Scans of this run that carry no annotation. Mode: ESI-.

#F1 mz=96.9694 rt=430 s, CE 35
# m/z intensidad
78.9588 100.0
79.9569 32.0
88.9972 11.4

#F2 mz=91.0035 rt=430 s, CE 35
# m/z intensidad
57.3006 73.0
61.1863 73.1
62.9081 75.7
63.3660 100.0
66.2784 75.2
78.9922 83.6

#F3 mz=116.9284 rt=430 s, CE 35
# m/z intensidad
73.0291 17.6
76.0068 5.0
99.9255 100.0
108.9976 5.0
116.9283 77.1

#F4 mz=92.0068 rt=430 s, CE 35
# m/z intensidad
52.9728 96.8
57.5611 85.5
58.9454 83.4
61.1272 93.2
90.0835 100.0

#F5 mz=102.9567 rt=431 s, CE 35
# m/z intensidad
56.3171 94.9
57.0785 81.2
64.7966 100.0
70.3853 93.7

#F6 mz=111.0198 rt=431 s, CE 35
# m/z intensidad
60.9558 63.6
78.9586 77.1
94.9604 68.1
111.0197 100.0

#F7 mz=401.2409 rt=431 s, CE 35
# m/z intensidad
61.9881 100.0
111.8415 5.1
112.9851 10.5
117.0488 5.6
129.9755 47.9
177.2055 5.7
190.1669 5.0
197.8897 5.8

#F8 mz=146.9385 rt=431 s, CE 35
# m/z intensidad
61.9881 100.0

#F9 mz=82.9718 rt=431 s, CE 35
# m/z intensidad
50.5331 100.0
56.3344 87.1
56.6448 89.0
58.7703 91.3
58.8089 88.4
59.2820 79.2
67.8333 80.7
70.2603 82.7

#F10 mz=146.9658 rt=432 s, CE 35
# m/z intensidad
61.9881 100.0

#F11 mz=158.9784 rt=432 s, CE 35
# m/z intensidad
52.9838 10.8
59.0641 9.7
63.0877 10.0
68.9953 16.3
76.0069 9.3
86.9933 12.2
102.9885 100.0
103.1354 9.9
125.1554 11.2
130.9834 81.9

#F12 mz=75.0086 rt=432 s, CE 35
# m/z intensidad
51.8880 21.5
65.0409 23.1
70.5360 23.6
73.3641 25.0
75.0083 100.0

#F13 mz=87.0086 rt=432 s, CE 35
# m/z intensidad
51.8782 98.1
53.0615 72.9
56.3108 77.1
56.3347 76.6
59.6305 95.2
68.5767 84.1
73.6473 81.2
79.3294 71.5
79.8660 86.7
87.0084 100.0

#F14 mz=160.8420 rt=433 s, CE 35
# m/z intensidad
87.1134 53.7
90.9779 57.6
104.9857 100.0
160.8420 71.5

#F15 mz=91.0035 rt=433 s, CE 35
# m/z intensidad
50.0111 83.3
51.2937 95.8
54.0036 83.1
72.7604 100.0
80.9800 98.2

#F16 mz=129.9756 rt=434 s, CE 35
# m/z intensidad
55.9115 1.1
57.0092 1.1
61.9881 100.0
95.0667 1.0
107.9645 1.1

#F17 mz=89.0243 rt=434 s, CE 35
# m/z intensidad
55.8958 16.2
56.3047 14.7
57.8731 14.9
62.9499 15.8
77.6156 15.6
89.0242 100.0

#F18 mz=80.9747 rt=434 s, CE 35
# m/z intensidad
52.8388 100.0

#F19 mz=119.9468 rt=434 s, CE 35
# m/z intensidad
58.2237 5.6
61.9881 100.0
64.2539 5.9
73.3241 7.0
105.6262 6.4
108.3960 6.6
109.8620 6.8

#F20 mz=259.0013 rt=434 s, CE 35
# m/z intensidad
54.0406 11.9
58.9585 26.5
61.9507 15.8
61.9879 23.8
102.9486 100.0
144.1568 13.0
146.9381 39.8
154.9923 70.1
174.9983 46.0
178.8147 13.6
221.8419 20.0

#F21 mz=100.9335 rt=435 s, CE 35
# m/z intensidad
60.4363 97.0
65.2057 96.9
68.0461 95.9
82.4588 87.6
86.1500 100.0
90.4961 97.3

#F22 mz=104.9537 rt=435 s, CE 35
# m/z intensidad
58.6823 97.8
63.1518 95.2
72.4929 100.0
96.8725 80.1

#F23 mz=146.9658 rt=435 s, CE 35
# m/z intensidad
61.9881 100.0

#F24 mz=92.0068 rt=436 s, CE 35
# m/z intensidad
52.5780 89.5
62.3729 100.0
63.6127 89.3
66.0500 95.8
80.9514 89.1
83.6526 87.4
86.9064 89.2

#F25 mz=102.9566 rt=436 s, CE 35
# m/z intensidad
50.0467 96.4
50.1750 98.9
63.4722 93.4
64.6293 93.9
69.5258 95.5
91.0699 89.6
94.6683 100.0

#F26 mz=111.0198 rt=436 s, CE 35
# m/z intensidad
53.5694 44.2
69.4409 49.6
74.3891 45.3
88.8598 47.6
111.0196 100.0

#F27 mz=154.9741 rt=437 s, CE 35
# m/z intensidad
66.9941 89.5
70.0985 25.0
110.9839 100.0
111.0196 29.6

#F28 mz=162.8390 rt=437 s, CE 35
# m/z intensidad
51.9110 53.9
61.9880 96.9
118.9920 100.0
134.0554 53.4
162.8390 69.1

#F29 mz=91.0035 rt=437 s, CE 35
# m/z intensidad
50.6560 82.9
57.1628 85.7
61.9480 100.0
63.7200 93.4
63.8141 87.7
69.7454 93.4
70.6805 76.7
73.5858 81.2

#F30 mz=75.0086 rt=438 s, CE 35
# m/z intensidad
52.5196 22.1
59.0192 23.5
60.7756 20.4
61.5077 22.7
71.2965 21.6
71.4075 21.8
75.0083 100.0

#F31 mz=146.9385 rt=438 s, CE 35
# m/z intensidad
61.9881 100.0

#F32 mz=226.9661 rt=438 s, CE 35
# m/z intensidad
56.0880 15.8
59.0383 14.3
92.9955 79.3
102.9883 44.2
116.9356 13.5
130.9833 100.0
137.0495 14.6
142.9923 78.9
158.9779 41.5
162.9984 60.3
192.8117 14.4

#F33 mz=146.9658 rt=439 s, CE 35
# m/z intensidad
61.9881 100.0

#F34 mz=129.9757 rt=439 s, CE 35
# m/z intensidad
60.2672 1.1
61.9881 100.0
70.3522 1.1
71.8213 1.1
72.9468 1.1
84.4852 1.2
124.2862 1.2

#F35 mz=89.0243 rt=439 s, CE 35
# m/z intensidad
50.6060 13.9
53.7534 16.7
59.0135 16.0
60.1774 11.4
89.0241 100.0

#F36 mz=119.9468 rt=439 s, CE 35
# m/z intensidad
51.4148 5.4
61.9881 100.0
85.3073 6.2
106.8615 5.9
110.2532 6.3
115.5752 5.7
115.7281 5.6

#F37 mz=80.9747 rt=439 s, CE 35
# m/z intensidad
50.6405 84.7
51.3626 91.8
54.0469 96.4
54.1855 100.0
54.5414 95.8
60.0968 89.7
63.8302 91.7
74.2363 94.5

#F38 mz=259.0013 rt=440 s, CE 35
# m/z intensidad
50.9991 11.2
58.9585 12.6
61.9880 21.2
99.1119 9.8
102.9485 100.0
114.0092 12.7
146.9381 65.7
154.9921 72.6
174.9984 38.7
191.9458 13.7
211.9536 10.7
223.7582 13.1

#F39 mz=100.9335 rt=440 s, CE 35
# m/z intensidad
61.3850 98.7
62.2361 83.4
66.5038 97.3
66.6896 85.4
81.2045 99.3
88.9612 100.0

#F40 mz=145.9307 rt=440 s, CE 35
# m/z intensidad
50.5524 25.9
61.9879 100.0
77.8912 24.9
79.7665 25.0
91.3689 29.1
110.3539 25.1
136.3231 28.8

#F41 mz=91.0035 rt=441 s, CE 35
# m/z intensidad
51.3352 79.5
53.3951 100.0
65.9057 87.3

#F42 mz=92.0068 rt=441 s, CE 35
# m/z intensidad
69.3240 94.5
75.2749 80.3
77.2172 100.0

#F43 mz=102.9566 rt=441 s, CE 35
# m/z intensidad
50.9087 86.6
51.7818 89.0
56.3921 100.0
76.7525 96.1
82.2627 93.5

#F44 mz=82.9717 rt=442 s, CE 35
# m/z intensidad
50.1654 100.0
58.0157 87.7
60.6723 85.4
61.9203 83.6

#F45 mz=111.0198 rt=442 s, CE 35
# m/z intensidad
51.9474 100.0
78.9586 92.7
91.0441 79.6

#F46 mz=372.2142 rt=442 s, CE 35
# m/z intensidad
64.0826 29.4
101.9405 47.9
145.9303 100.0
146.9613 26.4
174.9553 27.4
223.1085 26.4

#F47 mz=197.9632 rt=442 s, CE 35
# m/z intensidad
60.9427 2.7
61.9881 100.0
129.9752 6.4
178.2218 3.1

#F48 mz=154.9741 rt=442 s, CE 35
# m/z intensidad
66.9941 100.0
88.9258 23.2
92.8969 22.7
110.9841 73.7
149.9784 24.6
149.9857 24.9
150.0144 27.7

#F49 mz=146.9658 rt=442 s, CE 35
# m/z intensidad
61.9881 100.0

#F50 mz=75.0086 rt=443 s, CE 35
# m/z intensidad
51.9046 22.5
56.8283 23.0
59.5068 20.9
69.9659 21.7
75.0083 100.0

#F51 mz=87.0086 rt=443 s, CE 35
# m/z intensidad
51.3521 99.1
67.8179 100.0
70.1601 92.1
77.5712 88.5
87.0083 93.9

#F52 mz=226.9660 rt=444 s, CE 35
# m/z intensidad
69.9200 14.0
92.9955 72.5
102.9882 49.2
130.9834 100.0
142.9924 84.4
158.9783 52.0
162.9985 49.9

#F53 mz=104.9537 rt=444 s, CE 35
# m/z intensidad
53.8534 92.0
58.8061 97.1
62.5393 100.0
70.2469 97.9
73.1860 96.0
97.9602 90.5
100.1973 96.4

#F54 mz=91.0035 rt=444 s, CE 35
# m/z intensidad
63.9144 100.0
67.0775 89.2
71.0634 82.6

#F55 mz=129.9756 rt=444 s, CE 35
# m/z intensidad
61.9881 100.0
67.9710 1.1
73.0821 1.0
83.0033 1.0

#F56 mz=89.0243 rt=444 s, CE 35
# m/z intensidad
50.5432 15.9
53.7600 14.1
59.0211 11.9
65.4353 13.1
66.5391 12.7
74.2674 13.4
75.4076 13.4
80.0034 12.5
89.0241 100.0

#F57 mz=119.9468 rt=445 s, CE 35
# m/z intensidad
55.6725 5.1
61.9881 100.0
70.3336 5.4
76.5952 6.4
76.9136 6.1
78.3142 5.4
109.0956 5.5

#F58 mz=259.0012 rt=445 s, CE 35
# m/z intensidad
58.9585 22.7
61.9879 27.3
63.9113 11.9
78.0024 12.0
79.9757 11.6
98.9432 11.6
101.9534 11.7
102.9486 100.0
129.0087 12.5
146.9386 88.8
154.9921 88.7
174.9983 40.2
193.8086 11.6
221.8421 19.8
223.8393 15.3
256.8083 12.4

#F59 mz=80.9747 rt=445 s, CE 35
# m/z intensidad
56.4323 100.0
65.3097 90.9
74.4551 81.0
76.7357 96.6

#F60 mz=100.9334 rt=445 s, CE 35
# m/z intensidad
50.2219 92.7
58.5198 78.9
58.7941 86.9
58.8906 83.8
67.7285 84.7
74.1294 81.4
74.8178 92.0
87.6617 87.3
89.1632 78.4
89.2216 100.0

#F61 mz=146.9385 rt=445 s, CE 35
# m/z intensidad
61.9881 100.0

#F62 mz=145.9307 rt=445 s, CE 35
# m/z intensidad
56.4114 24.9
61.9879 100.0
61.9897 24.2
72.1312 32.4
76.3682 28.7
79.2967 26.6
86.7513 27.0
110.5961 24.3
111.5203 27.6
118.0414 26.5
119.7779 27.6

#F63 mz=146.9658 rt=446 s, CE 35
# m/z intensidad
61.9881 100.0

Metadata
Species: Vibrio cholerae
Acquired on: Thermo Fusion Orbitrap
Strain: N16961 background
Material: bacterial cells
Method: rp neg
Run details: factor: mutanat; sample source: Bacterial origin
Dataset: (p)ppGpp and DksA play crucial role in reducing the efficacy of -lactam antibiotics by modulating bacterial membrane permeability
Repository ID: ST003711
